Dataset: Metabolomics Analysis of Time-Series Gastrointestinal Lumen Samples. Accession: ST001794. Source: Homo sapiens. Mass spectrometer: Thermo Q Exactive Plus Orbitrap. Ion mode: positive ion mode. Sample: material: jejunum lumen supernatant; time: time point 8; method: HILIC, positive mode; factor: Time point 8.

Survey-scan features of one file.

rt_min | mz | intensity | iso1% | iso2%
8.72 | 89.0760 | 9.5e5 | - | -
8.72 | 101.0712 | 4.6e5 | - | -
8.72 | 263.1069 | 3.7e5 | - | -
8.72 | 106.1026 | 2.8e5 | - | -
8.72 | 87.0635 | 2.8e5 | - | -
8.73 | 111.0920 | 2.7e6 | - | -
8.73 | 139.1234 | 2.4e6 | - | -
8.73 | 174.0902 | 1.5e6 | - | -
8.73 | 567.2764 | 1.1e6 | 27 | -
8.73 | 545.2942 | 1.0e6 | 31 | -
8.73 | 88.0697 | 8.8e5 | - | -
8.73 | 487.3252 | 7.4e5 | 22 | -
8.73 | 591.3514 | 6.7e5 | 43 | -
8.73 | 439.1434 | 5.0e5 | - | -
8.73 | 214.0360 | 4.2e5 | - | -
8.73 | 511.1759 | 3.4e5 | - | -
8.74 | 303.1462 | 4.1e5 | - | -
8.75 | 381.1755 | 1.3e6 | 15 | -
8.75 | 359.1934 | 9.2e5 | 10 | -
8.75 | 331.2349 | 5.8e5 | - | -
8.76 | 446.2258 | 3.8e5 | 24 | -
8.76 | 318.1071 | 3.5e5 | - | -
8.76 | 337.1115 | 3.4e5 | - | -
8.77 | 296.1250 | 1.1e6 | 12 | -
8.77 | 468.2080 | 5.9e5 | 25 | -
8.77 | 342.1571 | 5.9e5 | 22 | -
8.77 | 461.1656 | 4.7e5 | 21 | -
8.77 | 425.2519 | 3.0e5 | - | -
8.78 | 439.1835 | 9.3e5 | 21 | -
8.78 | 230.1143 | 6.9e5 | - | -
8.78 | 264.1197 | 3.8e5 | - | -
8.78 | 266.1122 | 3.2e5 | - | -
8.79 | 489.1941 | 3.9e5 | - | -
8.79 | 252.0962 | 3.3e5 | - | -
8.79 | 457.2198 | 2.8e5 | 18 | -
8.79 | 75.1000 | 1.3e6 | - | -
8.79 | 83.0606 | 8.2e5 | - | -
8.79 | 63.0636 | 5.3e5 | - | -
8.79 | 261.0590 | 3.7e5 | - | -
8.79 | 353.1067 | 3.4e5 | - | -
